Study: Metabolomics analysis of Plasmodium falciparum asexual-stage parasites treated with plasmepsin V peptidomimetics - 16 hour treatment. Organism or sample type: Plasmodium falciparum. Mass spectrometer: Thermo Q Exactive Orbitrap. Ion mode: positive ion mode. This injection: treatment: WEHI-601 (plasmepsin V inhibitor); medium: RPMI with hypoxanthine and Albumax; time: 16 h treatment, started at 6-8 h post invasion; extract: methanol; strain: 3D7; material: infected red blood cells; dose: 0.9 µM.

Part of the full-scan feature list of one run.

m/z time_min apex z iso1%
380.874 3.44 3.5e5 - -
234.077 3.53 5.1e5 1 7
856.505 3.61 1.5e6 1 52
880.503 3.61 4.8e5 - -
860.537 3.63 8.3e5 1 41
878.487 3.63 6.2e5 1 52
766.554 3.63 5.9e5 - -
862.552 3.63 4.8e5 1 55
714.505 3.63 4.4e5 1 42
812.541 3.64 1.4e7 1 50
836.540 3.64 5.7e6 1 48
834.524 3.64 4.8e6 1 50
838.554 3.64 3.0e6 1 48
840.571 3.64 1.8e6 1 51
810.525 3.64 1.5e6 1 50
858.522 3.64 1.4e6 1 56
788.540 3.64 1.2e6 1 51
90.282 3.64 8.0e5 - -
832.507 3.64 6.5e5 1 46
690.505 3.64 5.9e5 1 41
90.394 3.64 4.0e5 - -
692.520 3.66 6.4e5 1 42
794.587 3.66 3.4e5 - -
790.556 3.67 2.5e6 1 43
904.588 3.69 7.8e5 1 58
784.510 3.69 6.2e5 1 42
762.522 3.69 4.5e5 1 48
786.523 3.69 4.2e5 1 46
577.516 3.69 4.2e5 1 35
743.537 3.69 3.8e5 - -
636.555 3.70 9.9e5 - -
640.585 3.70 7.5e5 1 44
662.569 3.70 5.5e5 1 37
881.510 3.70 3.6e5 - -
660.555 3.72 8.0e5 1 52
610.539 3.72 6.4e5 1 50
774.537 3.72 5.7e5 - -
612.554 3.73 1.6e6 1 38
638.570 3.73 1.5e6 1 43
646.612 3.73 1.4e6 1 52
634.539 3.73 7.3e5 1 50
630.618 3.73 4.6e5 1 38
663.453 3.73 4.1e5 - -
632.524 3.73 3.4e5 - -
620.596 3.73 3.4e5 - -
648.627 3.75 3.5e6 1 46
768.541 3.75 1.4e6 - -
776.554 3.75 1.0e6 1 49
538.519 3.75 5.4e5 1 45
637.558 3.75 4.8e5 - -
832.581 3.76 9.7e5 - -
950.799 3.76 9.4e5 1 64
834.598 3.78 2.4e6 1 50
836.612 3.78 1.6e6 1 43
750.540 3.78 1.3e6 1 49
805.552 3.78 6.5e5 - -
725.530 3.78 5.5e5 - -
748.523 3.78 5.0e5 1 49
828.548 3.78 4.1e5 - -
933.777 3.78 3.6e5 - -
89.618 3.78 3.5e5 - -
810.598 3.79 9.7e6 1 50
807.570 3.79 3.5e6 - -
765.522 3.79 6.5e5 - -
754.571 3.79 6.2e5 - -
792.585 3.79 4.3e5 - -
779.575 3.79 3.8e5 - -
794.609 3.81 1.1e6 1 47
782.567 3.82 2.4e7 - -
86.952 3.82 1.3e6 - -
804.549 3.82 1.1e6 - -
744.548 3.82 9.1e5 1 53
87.063 3.82 6.8e5 - -
830.565 3.82 5.1e5 1 50
796.583 3.82 4.8e5 - -
87.511 3.82 4.8e5 - -
784.581 3.84 1.8e7 1 44
788.612 3.84 1.2e7 - -
808.581 3.84 6.8e6 1 49
806.567 3.84 6.4e6 - -
740.519 3.84 2.3e6 - -
718.534 3.84 2.3e6 1 44
790.622 3.84 1.6e6 - -
757.555 3.84 1.3e6 - -
724.525 3.84 1.2e6 - -
87.176 3.84 9.4e5 - -
778.575 3.84 9.0e5 - -
767.535 3.84 8.5e5 - -
775.602 3.84 6.8e5 - -
746.611 3.84 6.3e5 1 67
738.502 3.84 6.1e5 1 40
87.624 3.84 5.9e5 - -
90.066 3.84 5.1e5 - -
87.287 3.84 4.3e5 - -
780.546 3.86 3.7e6 1 60
752.557 3.86 2.7e6 1 48
768.593 3.86 6.9e5 - -
833.585 3.86 4.0e5 - -
89.618 3.86 3.6e5 - -
769.552 3.87 7.0e5 - -
760.582 3.89 5.4e7 1 45
758.567 3.89 4.3e7 1 48
786.597 3.89 2.0e7 1 45
783.570 3.89 1.3e7 - -
734.568 3.89 9.8e6 1 45
789.616 3.89 5.9e6 - -
763.597 3.89 2.1e6 - -
766.527 3.89 1.7e6 - -
774.597 3.89 1.5e6 - -
741.523 3.89 1.1e6 - -
706.535 3.89 1.1e6 - -
87.400 3.89 1.1e6 - -
772.577 3.89 8.6e5 1 58
796.616 3.89 6.5e5 - -
90.066 3.89 4.7e5 - -
791.627 3.89 4.0e5 - -
798.600 3.89 3.4e5 - -
746.564 3.90 1.3e6 - -
764.520 3.90 1.1e6 - -
716.517 3.90 9.2e5 1 44
742.531 3.90 8.7e5 - -
748.582 3.90 4.8e5 - -
770.607 3.90 3.5e5 - -
756.550 3.92 2.5e6 - -
649.911 3.92 3.8e5 - -
762.591 3.93 7.6e6 - -
732.551 3.93 3.8e6 1 44
707.539 3.93 5.0e5 - -
770.560 3.93 4.6e5 1 71
769.597 3.93 4.0e5 - -
626.952 3.93 3.9e5 - -
671.621 3.95 6.3e5 - -
747.570 3.95 4.8e5 - -
665.862 3.95 4.7e5 - -
670.755 3.95 3.8e5 - -
680.761 3.95 3.7e5 - -
627.797 3.96 5.7e5 - -
627.697 3.96 5.2e5 - -
661.195 3.96 4.6e5 - -
695.329 3.96 4.3e5 - -
764.600 3.96 3.7e5 - -
820.541 3.96 3.6e5 - -
729.790 3.96 3.5e5 - -
632.200 3.98 7.6e5 - -
637.400 3.98 3.6e5 - -
744.590 3.99 8.8e5 - -
685.430 3.99 6.9e5 3 106
658.716 3.99 6.3e5 - -
623.192 3.99 5.0e5 - -
729.680 3.99 4.8e5 - -
661.417 3.99 4.6e5 - -
759.629 3.99 4.0e5 - -
651.523 3.99 3.8e5 - -
811.668 4.01 1.9e6 - -
649.809 4.01 1.0e6 - -
654.212 4.01 1.0e6 - -
663.019 4.01 7.2e5 - -
672.023 4.01 6.1e5 - -
671.090 4.01 6.0e5 - -
87.176 4.01 5.8e5 - -
666.085 4.01 5.6e5 - -
658.314 4.01 5.5e5 - -
636.698 4.01 5.0e5 - -
641.627 4.01 4.7e5 - -
631.899 4.01 4.6e5 - -
705.331 4.01 4.1e5 - -
780.237 4.01 4.0e5 - -
641.850 4.01 3.9e5 - -
631.732 4.01 3.5e5 - -
813.682 4.02 7.4e6 - -
676.127 4.02 9.5e5 - -
689.432 4.02 8.0e5 - -
667.220 4.02 7.8e5 2 42
641.004 4.02 7.8e5 - -
720.546 4.02 7.7e5 - -
690.553 4.02 7.3e5 - -
671.923 4.02 6.5e5 - -
654.312 4.02 5.4e5 - -
640.404 4.02 5.1e5 - -
90.409 4.02 4.3e5 - -
734.791 4.02 4.2e5 - -
646.518 4.02 3.9e5 - -
769.100 4.02 3.9e5 - -
656.524 4.02 3.3e5 - -
267.171 4.04 1.2e6 - -
658.614 4.04 1.0e6 - -
663.217 4.04 8.8e5 - -
685.540 4.04 7.5e5 - -
658.415 4.04 7.3e5 - -
695.438 4.04 7.3e5 - -
627.597 4.04 6.5e5 - -
676.226 4.04 6.5e5 - -
632.493 4.04 6.3e5 - -
744.465 4.04 5.6e5 - -
702.940 4.04 3.8e5 - -
640.904 4.05 8.3e5 - -
662.818 4.05 8.0e5 2 51
812.676 4.05 8.0e5 - -
680.427 4.05 7.7e5 2 69
651.410 4.05 7.3e5 - -
